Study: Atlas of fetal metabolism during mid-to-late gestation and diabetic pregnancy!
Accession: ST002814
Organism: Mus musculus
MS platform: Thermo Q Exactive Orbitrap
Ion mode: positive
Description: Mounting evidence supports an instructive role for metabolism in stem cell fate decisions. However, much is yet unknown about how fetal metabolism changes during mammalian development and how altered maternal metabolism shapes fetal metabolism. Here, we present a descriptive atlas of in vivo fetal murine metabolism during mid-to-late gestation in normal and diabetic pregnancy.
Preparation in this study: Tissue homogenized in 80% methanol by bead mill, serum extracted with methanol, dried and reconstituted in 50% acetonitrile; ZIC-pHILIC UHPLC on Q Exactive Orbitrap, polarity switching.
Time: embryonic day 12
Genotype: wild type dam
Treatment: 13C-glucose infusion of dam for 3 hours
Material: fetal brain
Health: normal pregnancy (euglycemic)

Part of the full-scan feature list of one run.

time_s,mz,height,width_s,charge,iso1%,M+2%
419,523.046,1.3e5,13,-,-,-
419,398.032,1.2e5,31,-,-,-
419,223.081,8.4e4,16,-,-,-
419,219.133,7.5e4,19,-,-,-
419,332.090,6.4e4,32,-,-,-
419,164.066,6.1e4,61,-,-,-
419,198.123,3.0e4,16,-,-,-
419,188.103,3.0e4,13,-,-,-
419,153.138,2.0e4,13,-,-,-
419,143.106,1.7e4,36,-,-,-
422,174.087,1.5e5,22,-,-,-
422,343.152,1.3e5,19,1,16,-
422,280.091,1.3e5,22,-,-,-
422,247.139,1.1e5,22,-,-,-
422,144.982,7.6e4,22,-,-,-
422,257.779,6.8e4,22,-,-,-
422,212.117,3.4e4,32,-,-,-
422,116.143,3.3e4,16,-,-,-
422,328.113,3.0e4,13,-,-,-
425,92.061,2.4e5,12,-,-,-
425,361.086,2.0e5,15,-,-,-
425,126.016,1.8e5,22,-,-,-
425,231.145,1.8e5,25,-,-,-
425,309.128,1.2e5,34,-,-,-
425,876.106,1.1e5,15,-,-,-
425,768.119,8.1e4,12,-,-,-
428,126.041,2.2e5,15,-,-,-
428,283.109,1.8e5,15,-,-,-
428,98.983,1.5e5,15,-,-,-
428,126.015,1.4e5,12,-,-,-
428,469.196,1.1e5,22,-,-,-
428,126.001,1.1e5,9,-,-,-
428,515.211,1.0e5,18,-,-,-
428,86.096,9.7e4,12,-,-,-
428,71.073,7.9e4,22,-,-,-
428,508.138,7.2e4,15,-,-,-
428,643.104,7.1e4,12,-,-,-
431,127.019,2.0e5,21,-,-,-
431,258.168,1.8e5,15,-,-,-
431,258.216,1.8e5,21,-,-,-
431,110.007,1.2e5,15,-,-,-
431,633.151,7.8e4,12,-,-,-
431,345.095,7.7e4,15,-,-,-
431,840.138,6.6e4,18,-,-,-
434,468.107,1.8e5,15,-,-,-
434,715.125,1.5e5,21,-,-,-
434,252.034,1.2e5,15,-,-,-
434,257.079,8.2e4,21,-,-,-
434,250.931,6.2e4,15,-,-,-
434,230.043,5.4e4,25,-,-,-
437,72.055,1.9e5,12,-,-,-
437,126.058,1.4e5,28,-,-,-
437,258.223,1.1e5,19,-,-,-
437,106.086,1.1e5,22,-,-,-
437,90.064,6.7e4,28,-,-,-
437,91.052,4.7e4,22,-,-,-
440,87.079,2.3e5,19,-,-,-
440,258.075,1.6e5,22,-,-,-
440,147.063,1.1e5,28,-,-,-
440,325.153,7.5e4,19,-,-,-
440,90.078,6.7e4,28,-,-,-
440,90.049,4.4e4,25,-,-,-
443,73.790,8.0e4,22,-,-,-
443,91.286,6.4e4,25,-,-,-
447,84.045,2.2e5,19,-,-,-
447,123.055,2.2e5,28,-,-,-
447,147.094,1.6e5,25,-,-,-
447,278.145,1.4e5,16,-,-,-
447,158.153,1.3e5,43,-,-,-
447,522.118,1.2e5,16,-,-,-
447,295.151,1.2e5,19,-,-,-
447,405.208,1.1e5,22,-,-,-
447,610.083,8.8e4,16,-,-,-
447,914.141,7.6e4,16,-,-,-
447,112.087,6.1e4,549,-,-,-
447,115.050,4.2e4,28,-,-,-
450,789.128,1.9e5,22,1,35,-
450,101.071,1.7e5,31,-,-,-
450,171.076,1.1e5,28,-,-,-
450,485.069,1.1e5,19,-,-,-
450,669.130,1.0e5,16,-,-,-
450,189.123,9.5e4,15,-,-,-
453,147.084,1.6e5,15,-,-,-
456,110.071,2.1e5,19,-,-,-
456,169.058,1.8e5,15,-,-,-
456,147.099,1.5e5,15,-,-,-
456,220.081,1.1e5,19,-,-,-
456,155.042,8.3e4,12,-,-,-
456,321.114,7.5e4,12,-,-,-
456,173.091,7.2e4,12,-,-,-
456,323.144,6.8e4,19,-,-,-
456,238.091,4.1e4,15,-,-,-
456,111.055,3.9e4,15,-,-,-
459,219.097,1.8e5,15,-,-,-
459,293.091,1.2e5,15,-,-,-
459,146.165,1.1e5,49,-,-,-
459,234.076,9.6e4,15,-,-,-
459,144.982,9.1e4,274,-,-,-
462,98.983,1.4e5,12,-,-,-
462,309.086,1.3e5,15,-,-,-
462,359.147,1.2e5,39,-,-,-
462,266.123,1.2e5,15,-,-,-
462,330.141,1.0e5,9,-,-,-
462,214.098,8.9e4,18,-,-,-
465,629.250,1.2e5,15,-,-,-
465,291.084,1.0e5,21,-,-,-
465,104.074,6.5e4,12,-,-,-
465,159.112,5.0e4,12,-,-,-
468,148.053,2.3e5,15,-,-,-
468,471.139,2.2e5,18,-,-,-
468,148.039,2.0e5,18,-,-,-
468,353.107,2.0e5,30,-,-,-
468,421.110,1.2e5,21,-,-,-
468,146.117,1.2e5,18,-,-,-
468,198.052,9.2e4,15,-,-,-
468,85.048,5.9e4,24,-,-,-
471,104.082,7.8e4,15,-,-,-
471,148.035,6.6e4,30,-,-,-
471,477.159,6.6e4,12,-,-,-
471,104.083,5.8e4,27,-,-,-
471,166.026,4.8e4,27,-,-,-
474,86.096,1.9e5,24,-,-,-
474,339.107,1.1e5,27,-,-,-
474,367.055,9.1e4,27,-,-,-
474,109.060,4.3e4,37,-,-,-
477,91.784,1.3e5,24,-,-,-
477,469.661,1.2e5,12,-,-,-
477,199.180,1.2e5,118,-,-,-
477,71.072,1.1e5,21,-,-,-
477,148.108,1.1e5,33,-,-,-
477,355.113,9.2e4,27,-,-,-
477,148.085,9.1e4,21,-,-,-
477,80.973,8.7e4,24,-,-,-
477,104.106,7.2e4,24,-,-,-
477,150.047,7.0e4,24,-,-,-
477,150.061,6.1e4,24,-,-,-
480,367.221,1.6e5,21,-,-,-
480,572.185,1.2e5,15,-,-,-
480,203.114,1.1e5,15,-,-,-
480,162.112,7.3e4,22,-,-,-
480,377.149,7.0e4,31,-,-,-
483,378.122,1.7e5,15,-,-,-
483,336.139,1.1e5,15,-,-,-
483,162.052,6.5e4,15,-,-,-
483,384.113,6.2e4,22,-,-,-
486,351.109,1.8e5,15,-,-,-
486,297.587,1.6e5,31,-,-,-
486,359.167,1.6e5,15,-,-,-
486,175.108,7.6e4,12,-,-,-
486,119.090,6.6e4,696,-,-,-
489,381.102,2.0e5,12,-,-,-
489,137.054,1.7e5,22,-,-,-
489,222.028,1.5e5,37,-,-,-
489,116.034,1.1e5,18,-,-,-
489,88.040,9.4e4,31,-,-,-
489,249.053,8.7e4,15,-,-,-
489,301.126,4.9e4,15,-,-,-
489,111.055,3.0e4,219,-,-,-
493,373.163,1.5e5,19,-,-,-
493,402.153,1.3e5,19,-,-,-
493,246.079,1.3e5,43,-,-,-
493,404.160,9.1e4,15,-,-,-
493,198.036,8.3e4,13,-,-,-
493,403.157,7.5e4,13,-,-,-
493,102.128,7.0e4,22,-,-,-
493,339.092,5.6e4,12,-,-,-
493,422.204,3.5e4,22,-,-,-
496,302.063,1.1e5,18,-,-,-
496,360.149,7.1e4,59,-,-,-
496,263.049,5.8e4,28,-,-,-
496,238.092,4.3e4,19,-,-,-
496,156.054,4.1e4,19,-,-,-
499,431.071,1.8e5,22,-,-,-
499,282.117,1.2e5,16,-,-,-
499,417.090,1.0e5,12,-,-,-
499,560.077,9.7e4,16,-,-,-
499,190.047,8.1e4,16,-,-,-
499,164.055,6.0e4,19,-,-,-
499,245.060,5.6e4,19,-,-,-
499,306.075,5.2e4,19,-,-,-
499,156.069,4.1e4,57,-,-,-
499,161.092,3.5e4,22,-,-,-
499,340.027,3.3e4,19,-,-,-
499,423.182,3.3e4,57,-,-,-
502,356.086,1.7e5,19,-,-,-
502,176.031,9.4e4,22,-,-,-
502,159.112,9.4e4,34,-,-,-
502,230.139,6.6e4,223,-,-,-
502,310.112,6.6e4,19,-,-,-
502,373.110,6.4e4,12,-,-,-
502,359.095,5.1e4,22,-,-,-
502,322.036,2.9e4,13,-,-,-
502,279.128,2.5e4,16,-,-,-
502,112.051,2.4e4,22,-,-,-
502,134.081,2.1e4,38,-,-,-
502,160.133,1.8e4,66,-,-,-
502,306.092,1.7e4,16,-,-,-
502,432.236,1.6e4,298,-,-,-
505,445.059,2.0e5,19,-,-,-
505,212.013,1.6e5,34,-,-,-
